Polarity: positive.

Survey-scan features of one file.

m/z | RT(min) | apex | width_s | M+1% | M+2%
358.197 | 2.59 | 5.3e3 | 1 | - | -
472.788 | 2.59 | 4.7e3 | 3 | 33 | -
565.818 | 2.59 | 4.2e3 | 3 | 55 | -
505.010 | 2.59 | 3.6e3 | 2 | - | -
504.757 | 2.59 | 3.2e3 | 2 | 89 | -
472.290 | 2.59 | 8.9e3 | 3 | 54 | -
231.907 | 2.59 | 6.0e3 | 3 | - | -
337.095 | 2.59 | 4.4e3 | 2 | - | -
385.142 | 2.59 | 3.0e3 | 2 | - | -
363.163 | 2.60 | 3.5e3 | 2 | - | -
660.914 | 2.60 | 1.3e4 | 3 | - | -
578.302 | 2.60 | 6.5e3 | 3 | - | -
578.431 | 2.60 | 5.9e3 | 2 | - | -
344.695 | 2.60 | 5.9e3 | 3 | 45 | -
660.490 | 2.60 | 5.2e3 | 2 | 41 | -
661.344 | 2.60 | 3.7e3 | 3 | - | -
709.936 | 2.61 | 2.0e4 | 2 | - | -
710.078 | 2.61 | 1.9e4 | 2 | - | -
709.795 | 2.61 | 1.7e4 | 2 | - | -
710.222 | 2.61 | 1.5e4 | 2 | - | -
660.922 | 2.61 | 1.4e4 | 3 | - | -
770.734 | 2.61 | 1.4e4 | 2 | - | -
660.775 | 2.61 | 1.4e4 | 2 | - | -
828.089 | 2.61 | 1.3e4 | 2 | - | -
661.059 | 2.61 | 1.1e4 | 2 | - | -
770.567 | 2.61 | 1.1e4 | 2 | 109 | -
660.627 | 2.61 | 1.1e4 | 3 | - | -
710.369 | 2.61 | 1.0e4 | 2 | - | -
828.421 | 2.61 | 8.6e3 | 2 | - | -
771.067 | 2.61 | 8.0e3 | 2 | - | -
621.323 | 2.61 | 6.7e3 | 2 | - | -
661.206 | 2.61 | 6.1e3 | 2 | - | -
621.450 | 2.61 | 5.4e3 | 2 | - | -
709.652 | 2.61 | 5.2e3 | 2 | 51 | -
323.098 | 2.61 | 4.6e3 | 2 | - | -
578.178 | 2.61 | 4.6e3 | 3 | - | -
578.555 | 2.61 | 4.3e3 | 2 | - | -
679.213 | 2.61 | 4.3e3 | 2 | - | -
621.573 | 2.61 | 4.0e3 | 2 | - | -
792.076 | 2.61 | 3.7e3 | 2 | - | -
924.676 | 2.61 | 3.5e3 | 2 | - | -
777.055 | 2.61 | 3.5e3 | 3 | - | -
678.922 | 2.61 | 3.5e3 | 2 | - | -
621.195 | 2.61 | 3.4e3 | 2 | 67 | -
834.576 | 2.61 | 3.4e3 | 2 | - | -
924.883 | 2.61 | 3.3e3 | 2 | - | -
827.760 | 2.61 | 3.3e3 | 2 | 82 | -
771.400 | 2.61 | 2.9e3 | 2 | - | -
777.224 | 2.61 | 2.9e3 | 2 | - | -
679.500 | 2.61 | 2.9e3 | 2 | - | -
827.926 | 2.61 | 7.7e3 | 2 | 140 | -
710.504 | 2.61 | 4.2e3 | 3 | - | -
679.069 | 2.61 | 4.1e3 | 2 | - | -
679.353 | 2.61 | 3.1e3 | 2 | - | -
652.805 | 2.62 | 1.4e4 | 2 | 61 | -
448.189 | 2.62 | 4.2e3 | 2 | 62 | -
147.035 | 2.62 | 3.8e3 | 19 | - | -
573.757 | 2.62 | 3.6e3 | 2 | - | -
520.702 | 2.62 | 7.1e3 | 2 | - | -
609.275 | 2.62 | 7.0e3 | 2 | 62 | -
392.185 | 2.62 | 4.5e3 | 2 | 41 | -
177.137 | 2.62 | 3.9e3 | 6 | - | -
373.216 | 2.62 | 3.9e3 | 3 | - | -
255.013 | 2.62 | 3.4e3 | 5 | - | -
89.507 | 2.62 | 3.4e3 | 114 | - | -
419.167 | 2.62 | 3.4e3 | 2 | 67 | -
171.099 | 2.62 | 3.1e3 | 6 | - | -
520.505 | 2.63 | 1.1e4 | 3 | - | -
520.307 | 2.63 | 8.3e3 | 3 | - | -
650.387 | 2.63 | 6.6e3 | 3 | - | -
650.128 | 2.63 | 4.8e3 | 2 | 94 | -
520.905 | 2.63 | 4.5e3 | 2 | - | -
401.235 | 2.63 | 3.5e3 | 2 | - | -
650.878 | 2.63 | 3.2e3 | 2 | - | -
456.847 | 2.63 | 4.2e3 | 2 | - | -
457.046 | 2.63 | 3.4e3 | 1 | - | -
456.647 | 2.63 | 3.2e3 | 2 | - | -
733.847 | 2.64 | 4.5e3 | 2 | 63 | -
306.124 | 2.64 | 4.8e3 | 2 | - | -
502.219 | 2.64 | 3.7e3 | 2 | 69 | -
371.224 | 2.66 | 1.8e4 | 3 | 13 | -
257.975 | 2.66 | 5.7e3 | 6 | - | -
409.181 | 2.66 | 4.8e3 | 2 | - | -
399.860 | 2.66 | 3.7e3 | 2 | 62 | -
371.228 | 2.67 | 1.9e4 | 2 | 12 | -
593.910 | 2.67 | 7.2e3 | 2 | - | -
594.111 | 2.67 | 5.7e3 | 2 | - | -
362.241 | 2.67 | 4.8e3 | 3 | - | -
593.714 | 2.67 | 3.8e3 | 2 | - | -
594.308 | 2.67 | 3.6e3 | 1 | - | -
494.023 | 2.67 | 3.5e3 | 3 | 72 | -
599.388 | 2.67 | 5.2e3 | 2 | - | -
167.549 | 2.67 | 5.0e3 | 82 | - | -
152.036 | 2.67 | 3.2e3 | 3 | - | -
699.357 | 2.68 | 6.8e3 | 2 | - | -
218.977 | 2.68 | 4.3e3 | 4 | - | -
699.102 | 2.68 | 3.8e3 | 2 | 125 | -
173.929 | 2.68 | 3.3e3 | 50 | - | -
494.267 | 2.68 | 4.0e3 | 3 | - | -
850.534 | 2.68 | 3.4e3 | 2 | - | -
377.146 | 2.69 | 1.5e4 | 3 | 14 | -
272.933 | 2.69 | 8.0e3 | 6 | - | -
399.127 | 2.69 | 4.8e3 | 2 | - | -
336.193 | 2.69 | 4.8e3 | 2 | 28 | -
272.186 | 2.69 | 3.2e3 | 2 | - | -
474.255 | 2.69 | 3.2e3 | 2 | 48 | -
282.903 | 2.69 | 3.1e3 | 7 | - | -
543.616 | 2.69 | 1.2e4 | 2 | 81 | -
215.125 | 2.69 | 1.1e4 | 4 | - | -
328.158 | 2.69 | 5.3e3 | 2 | - | -
417.701 | 2.69 | 3.4e3 | 2 | - | -
417.451 | 2.69 | 3.2e3 | 2 | - | -
617.360 | 2.70 | 1.7e4 | 2 | 27 | 10
147.091 | 2.70 | 1.5e4 | 4 | 11 | -
274.968 | 2.70 | 2.8e3 | 5 | - | -
777.884 | 2.70 | 1.5e4 | 2 | 53 | -
546.287 | 2.70 | 1.0e4 | 2 | - | -
407.187 | 2.70 | 5.3e3 | 2 | - | -
683.105 | 2.70 | 4.4e3 | 2 | - | -
615.342 | 2.70 | 4.2e3 | 2 | - | -
319.166 | 2.70 | 3.4e3 | 3 | - | -
429.173 | 2.70 | 3.0e3 | 2 | - | -
759.171 | 2.71 | 2.4e4 | 2 | - | -
759.372 | 2.71 | 1.4e4 | 3 | - | -
948.461 | 2.71 | 1.4e4 | 2 | - | -
758.571 | 2.71 | 1.2e4 | 2 | 62 | -
948.207 | 2.71 | 1.1e4 | 2 | 101 | -
777.632 | 2.71 | 8.6e3 | 2 | 149 | -
546.488 | 2.71 | 8.3e3 | 2 | - | -
766.560 | 2.71 | 7.6e3 | 2 | - | -
546.084 | 2.71 | 6.1e3 | 2 | - | -
766.366 | 2.71 | 6.0e3 | 2 | - | -
330.203 | 2.71 | 5.6e3 | 2 | 21 | -
766.760 | 2.71 | 5.4e3 | 2 | - | -
546.683 | 2.71 | 4.5e3 | 2 | - | -
766.961 | 2.71 | 4.4e3 | 1 | - | -
207.123 | 2.71 | 3.3e3 | 2 | - | -
759.768 | 2.71 | 3.1e3 | 2 | - | -
957.943 | 2.71 | 3.0e3 | 2 | - | -
787.366 | 2.71 | 2.9e3 | 2 | - | -
682.350 | 2.71 | 5.3e3 | 3 | 124 | -
947.964 | 2.71 | 4.6e3 | 2 | - | -
461.264 | 2.71 | 3.9e3 | 2 | - | -
461.015 | 2.71 | 3.0e3 | 2 | 60 | -
958.200 | 2.71 | 2.8e3 | 2 | - | -
749.119 | 2.72 | 4.3e3 | 2 | - | -
560.502 | 2.72 | 4.2e3 | 2 | - | -
700.366 | 2.72 | 3.0e3 | 3 | 50 | -
749.380 | 2.72 | 6.6e3 | 2 | 58 | -
749.626 | 2.72 | 6.6e3 | 2 | - | -
465.922 | 2.72 | 5.3e3 | 2 | 95 | -
511.507 | 2.72 | 3.3e3 | 2 | - | -
700.609 | 2.72 | 2.9e3 | 2 | - | -
184.002 | 2.73 | 1.4e4 | 116 | - | -
364.131 | 2.73 | 9.7e3 | 2 | - | -
516.307 | 2.73 | 4.5e3 | 2 | 46 | -
698.373 | 2.73 | 3.4e3 | 2 | 92 | -
491.932 | 2.73 | 5.2e3 | 2 | 63 | -
394.875 | 2.74 | 9.1e3 | 2 | 69 | -
231.910 | 2.74 | 5.8e3 | 2 | - | -
591.807 | 2.74 | 3.6e3 | 2 | 69 | -
478.485 | 2.74 | 1.4e4 | 2 | - | -
478.238 | 2.74 | 1.3e4 | 2 | 63 | -
637.309 | 2.74 | 5.6e3 | 3 | 99 | -
395.215 | 2.74 | 5.5e3 | 2 | - | -
620.315 | 2.74 | 4.3e3 | 2 | 64 | -
456.684 | 2.75 | 1.3e4 | 2 | 38 | -
413.882 | 2.75 | 9.3e3 | 2 | 61 | -
272.936 | 2.75 | 8.2e3 | 5 | - | -
874.410 | 2.75 | 7.6e3 | 2 | 36 | -
437.711 | 2.75 | 4.2e3 | 2 | - | -
304.793 | 2.75 | 4.0e3 | 2 | - | -
447.563 | 2.75 | 3.1e3 | 2 | - | -
415.253 | 2.75 | 2.2e4 | 2 | - | -
538.783 | 2.75 | 7.2e3 | 2 | 35 | -
453.208 | 2.75 | 6.9e3 | 2 | 19 | -
538.532 | 2.75 | 5.9e3 | 2 | 79 | -
300.199 | 2.76 | 2.2e4 | 3 | 35 | -
255.013 | 2.76 | 3.0e3 | 6 | - | -
384.871 | 2.76 | 2.9e3 | 2 | 78 | -
343.131 | 2.76 | 8.7e3 | 2 | 21 | -
257.979 | 2.78 | 5.6e3 | 5 | - | -
215.092 | 2.78 | 5.3e3 | 73 | - | -
456.235 | 2.78 | 5.2e3 | 2 | - | -
236.999 | 2.78 | 5.0e3 | 13 | - | -
456.490 | 2.78 | 4.6e3 | 2 | - | -
437.989 | 2.78 | 3.4e3 | 2 | - | -
437.739 | 2.78 | 3.3e3 | 1 | - | -
354.122 | 2.78 | 1.2e4 | 2 | 19 | -
166.574 | 2.78 | 9.4e3 | 2 | - | -
157.569 | 2.78 | 7.6e3 | 2 | - | -
416.198 | 2.78 | 6.2e3 | 2 | - | -
356.685 | 2.78 | 5.0e3 | 2 | 38 | -
583.645 | 2.78 | 3.6e3 | 2 | - | -
256.954 | 2.78 | 3.5e3 | 19 | - | -
255.942 | 2.79 | 1.4e4 | 5 | - | -
443.625 | 2.79 | 5.4e3 | 1 | - | -
443.424 | 2.79 | 3.3e3 | 2 | - | -
451.212 | 2.79 | 9.1e3 | 2 | - | -
441.789 | 2.79 | 8.3e3 | 2 | 54 | -
882.565 | 2.79 | 5.5e3 | 2 | 55 | -
218.974 | 2.79 | 4.3e3 | 4 | - | -
294.861 | 2.79 | 3.9e3 | 2 | 55 | -
278.027 | 2.79 | 3.1e3 | 8 | - | -
446.260 | 2.80 | 4.3e3 | 2 | 28 | 27
583.043 | 2.80 | 3.2e3 | 2 | 99 | -
472.775 | 2.80 | 4.5e3 | 2 | - | -
168.024 | 2.80 | 4.4e3 | 116 | - | -
255.945 | 2.81 | 1.6e4 | 30 | - | -
530.755 | 2.81 | 7.7e3 | 2 | 54 | -
521.257 | 2.81 | 3.7e3 | 1 | - | -
703.355 | 2.81 | 3.3e3 | 3 | - | -
406.676 | 2.82 | 3.1e3 | 2 | - | -
273.095 | 2.82 | 5.4e3 | 3 | - | -
502.236 | 2.83 | 2.9e3 | 2 | 86 | -
126.991 | 2.83 | 5.1e3 | 59 | - | -
460.278 | 2.83 | 4.6e3 | 3 | - | -
358.729 | 2.83 | 3.6e3 | 2 | - | -
424.159 | 2.83 | 3.2e3 | 2 | - | -
249.117 | 2.83 | 3.1e3 | 2 | - | -
643.834 | 2.83 | 2.8e3 | 2 | 76 | -
498.946 | 2.84 | 1.8e4 | 2 | 72 | -
497.234 | 2.84 | 9.1e3 | 2 | 21 | -
747.908 | 2.84 | 6.7e3 | 3 | 72 | -
257.975 | 2.84 | 5.2e3 | 4 | - | -
511.597 | 2.84 | 4.8e3 | 2 | 88 | -
383.947 | 2.84 | 3.6e3 | 2 | - | -
629.974 | 2.84 | 3.0e3 | 2 | - | -
279.096 | 2.84 | 6.4e3 | 3 | - | -
659.964 | 2.85 | 4.7e3 | 2 | 94 | -
506.230 | 2.85 | 4.1e3 | 2 | - | -
282.903 | 2.85 | 2.9e3 | 3 | - | -
608.917 | 2.85 | 1.4e4 | 2 | - | -
147.035 | 2.85 | 3.8e3 | 26 | - | -
760.895 | 2.86 | 9.0e3 | 2 | 58 | -
608.719 | 2.86 | 8.0e3 | 2 | - | -
609.319 | 2.86 | 7.3e3 | 2 | - | -
760.648 | 2.86 | 5.8e3 | 2 | 139 | -
236.999 | 2.86 | 4.6e3 | 3 | - | -
609.523 | 2.86 | 3.6e3 | 2 | - | -
609.117 | 2.86 | 1.2e4 | 2 | - | -
541.752 | 2.86 | 5.4e3 | 3 | 44 | -
578.251 | 2.86 | 4.3e3 | 2 | 86 | -
434.195 | 2.87 | 6.0e3 | 2 | 38 | -
554.597 | 2.87 | 5.2e3 | 2 | - | -
594.613 | 2.87 | 4.8e3 | 2 | 89 | -
847.895 | 2.87 | 3.1e3 | 2 | 80 | -
538.530 | 2.87 | 3.1e3 | 2 | - | -
495.241 | 2.87 | 9.5e3 | 2 | 20 | -
433.938 | 2.87 | 5.4e3 | 3 | 60 | -
490.288 | 2.87 | 4.5e3 | 2 | - | -
583.110 | 2.87 | 4.2e3 | 2 | - | -
728.629 | 2.87 | 3.7e3 | 2 | 60 | -
282.907 | 2.87 | 3.1e3 | 3 | - | -
583.310 | 2.87 | 3.1e3 | 2 | - | -
393.201 | 2.88 | 1.7e4 | 2 | 43 | -
393.451 | 2.88 | 1.4e4 | 2 | - | -
523.933 | 2.88 | 8.4e3 | 2 | 89 | -
416.225 | 2.88 | 4.1e3 | 4 | - | -
560.328 | 2.88 | 3.0e3 | 2 | 39 | -
417.715 | 2.88 | 2.9e3 | 2 | 66 | -
231.907 | 2.89 | 5.6e3 | 13 | - | -
516.308 | 2.89 | 5.6e3 | 2 | - | -
565.283 | 2.89 | 4.5e3 | 3 | - | -
520.805 | 2.89 | 3.3e3 | 2 | - | -
465.190 | 2.89 | 3.5e3 | 2 | - | -
523.269 | 2.89 | 3.1e3 | 2 | - | -
475.326 | 2.90 | 4.3e3 | 2 | - | -
598.803 | 2.90 | 3.0e3 | 2 | - | -
462.741 | 2.91 | 3.2e3 | 2 | 58 | -
503.306 | 2.91 | 2.0e4 | 2 | 22 | -
541.260 | 2.91 | 1.1e4 | 2 | - | -
271.131 | 2.91 | 4.5e3 | 1 | - | -
278.030 | 2.91 | 3.2e3 | 2 | - | -
255.010 | 2.92 | 3.5e3 | 33 | - | -
257.979 | 2.93 | 5.5e3 | 6 | - | -
304.212 | 2.93 | 1.4e4 | 2 | 16 | -
483.761 | 2.93 | 7.7e3 | 2 | 54 | -
477.917 | 2.93 | 3.4e3 | 2 | 102 | -
272.936 | 2.94 | 8.4e3 | 3 | - | -
218.974 | 2.94 | 4.1e3 | 4 | - | -
236.073 | 2.94 | 3.4e3 | 10 | - | -
355.073 | 2.94 | 6.1e3 | 2 | - | -
515.956 | 2.94 | 3.6e3 | 1 | - | -
539.269 | 2.95 | 7.1e3 | 3 | - | -
236.999 | 2.95 | 5.0e3 | 18 | - | -
655.086 | 2.95 | 4.9e3 | 3 | 48 | -
654.828 | 2.95 | 3.4e3 | 3 | 121 | -
400.578 | 2.95 | 2.9e3 | 2 | - | -
539.264 | 2.95 | 7.5e3 | 2 | 23 | -
257.975 | 2.95 | 5.5e3 | 5 | - | -
534.314 | 2.95 | 4.8e3 | 2 | 26 | -
626.801 | 2.95 | 4.6e3 | 2 | 66 | -
609.306 | 2.95 | 4.4e3 | 3 | - | -
400.238 | 2.95 | 4.3e3 | 2 | - | -
524.472 | 2.95 | 3.5e3 | 2 | - | -
604.355 | 2.95 | 3.0e3 | 2 | 54 | -
613.279 | 2.95 | 3.0e3 | 2 | 70 | -
448.210 | 2.95 | 2.9e3 | 2 | 79 | -
655.325 | 2.96 | 3.6e3 | 3 | - | -
364.131 | 2.96 | 8.2e3 | 2 | - | -
648.799 | 2.97 | 4.1e3 | 2 | 79 | -
570.314 | 2.97 | 2.3e4 | 3 | 16 | -
547.329 | 2.97 | 1.5e4 | 2 | 26 | -
585.285 | 2.97 | 9.0e3 | 2 | 33 | -
293.141 | 2.97 | 5.6e3 | 2 | - | -
544.517 | 2.97 | 3.7e3 | 2 | 35 | -
278.027 | 2.97 | 3.2e3 | 6 | - | -
320.104 | 2.98 | 4.7e3 | 2 | - | -
317.121 | 2.98 | 3.4e3 | 2 | - | -
522.201 | 2.98 | 3.1e3 | 2 | 55 | -
441.182 | 2.99 | 1.1e4 | 2 | 17 | -
459.981 | 2.99 | 6.9e3 | 2 | - | -
468.714 | 2.99 | 5.0e3 | 2 | - | -
468.968 | 2.99 | 4.3e3 | 2 | - | -
666.546 | 3.00 | 1.6e4 | 2 | - | -
611.968 | 3.00 | 1.3e4 | 3 | 109 | -
666.748 | 3.00 | 1.0e4 | 3 | - | -
666.146 | 3.00 | 9.2e3 | 2 | 31 | -
555.628 | 3.00 | 7.6e3 | 1 | - | -
555.457 | 3.00 | 7.6e3 | 3 | 68 | -
666.947 | 3.00 | 5.3e3 | 3 | - | -
832.928 | 3.00 | 3.4e3 | 2 | - | -
832.674 | 3.00 | 3.3e3 | 3 | 67 | -
555.960 | 3.00 | 3.3e3 | 3 | - | -
183.185 | 3.00 | 4.2e3 | 3 | - | -
653.336 | 3.01 | 3.8e3 | 2 | - | -
164.069 | 3.01 | 3.2e3 | 2 | - | -
648.383 | 3.01 | 3.0e3 | 2 | - | -
345.142 | 3.01 | 2.8e3 | 2 | - | -
316.054 | 3.02 | 1.9e4 | 1 | - | -
198.940 | 3.02 | 1.8e4 | 2 | 13 | 14
188.920 | 3.02 | 1.4e4 | 2 | - | -
318.877 | 3.02 | 1.3e4 | 2 | - | -
136.075 | 3.02 | 1.0e4 | 2 | - | -
231.908 | 3.02 | 8.9e3 | 23 | - | -
77.039 | 3.02 | 5.8e3 | 1 | - | -
259.987 | 3.02 | 5.3e3 | 2 | - | -
179.064 | 3.02 | 3.4e3 | 4 | - | -
216.950 | 3.02 | 3.0e3 | 31 | - | -
260.185 | 3.02 | 6.5e3 | 2 | - | -
257.979 | 3.02 | 5.7e3 | 9 | - | -
578.338 | 3.02 | 3.8e3 | 2 | 35 | -
256.954 | 3.02 | 3.2e3 | 16 | - | -
541.284 | 3.02 | 3.0e3 | 3 | - | -
272.936 | 3.03 | 8.3e3 | 6 | - | -
456.676 | 3.03 | 4.1e3 | 2 | - | -
282.903 | 3.03 | 3.2e3 | 4 | - | -
783.854 | 3.03 | 9.8e3 | 2 | 80 | -
535.556 | 3.03 | 4.6e3 | 2 | 77 | -
652.029 | 3.03 | 3.3e3 | 3 | 110 | -
591.357 | 3.04 | 6.8e3 | 2 | 28 | -
315.156 | 3.04 | 5.1e3 | 2 | 33 | -
629.316 | 3.04 | 4.8e3 | 3 | 31 | -
553.950 | 3.04 | 4.8e3 | 2 | 107 | -
307.172 | 3.04 | 3.8e3 | 2 | - | -
318.163 | 3.04 | 2.9e3 | 2 | - | -
779.892 | 3.05 | 9.7e3 | 3 | 95 | -
528.262 | 3.05 | 2.9e3 | 2 | - | -
532.915 | 3.06 | 8.4e3 | 2 | 97 | -
399.939 | 3.06 | 7.4e3 | 2 | 44 | -
646.843 | 3.06 | 5.5e3 | 3 | 66 | -
400.191 | 3.06 | 5.5e3 | 2 | - | -
798.874 | 3.06 | 2.8e3 | 2 | 75 | -
860.884 | 3.06 | 1.4e4 | 2 | - | -
862.132 | 3.06 | 8.8e3 | 2 | - | -
870.623 | 3.06 | 5.5e3 | 2 | 82 | -
696.903 | 3.06 | 4.6e3 | 2 | - | -
688.908 | 3.07 | 2.1e4 | 2 | 62 | -
870.869 | 3.07 | 5.8e3 | 2 | 60 | -
551.696 | 3.07 | 5.3e3 | 2 | - | -
515.419 | 3.07 | 5.1e3 | 2 | 30 | -
551.899 | 3.07 | 4.8e3 | 2 | - | -
258.715 | 3.07 | 4.2e3 | 2 | - | -
551.501 | 3.07 | 4.2e3 | 2 | - | -
696.704 | 3.07 | 3.6e3 | 2 | - | -
690.307 | 3.07 | 3.2e3 | 2 | - | -
622.366 | 3.08 | 2.9e3 | 2 | - | -
481.236 | 3.08 | 8.5e3 | 2 | 84 | -
282.907 | 3.08 | 3.4e3 | 3 | - | -
627.319 | 3.08 | 3.4e3 | 3 | - | -
505.767 | 3.08 | 2.8e3 | 2 | - | -
491.257 | 3.09 | 7.8e3 | 2 | 78 | -
556.988 | 3.09 | 6.8e3 | 3 | 88 | -
736.881 | 3.09 | 5.3e3 | 2 | 81 | -
278.027 | 3.09 | 3.1e3 | 5 | - | -
236.073 | 3.09 | 3.1e3 | 5 | - | -
318.197 | 3.09 | 6.0e3 | 2 | 37 | -
337.170 | 3.09 | 5.5e3 | 2 | - | -
329.186 | 3.09 | 5.2e3 | 2 | 34 | -
326.710 | 3.09 | 4.2e3 | 2 | - | -
557.654 | 3.09 | 2.8e3 | 2 | 54 | -
340.179 | 3.09 | 2.8e3 | 2 | - | -
698.111 | 3.10 | 1.7e4 | 2 | 11 | -
675.505 | 3.10 | 1.7e4 | 2 | - | -
674.704 | 3.10 | 1.6e4 | 2 | 60 | -
698.306 | 3.10 | 1.6e4 | 2 | - | -
843.122 | 3.10 | 1.4e4 | 2 | - | -
872.381 | 3.10 | 1.2e4 | 2 | 57 | -
872.133 | 3.10 | 1.1e4 | 2 | 86 | -
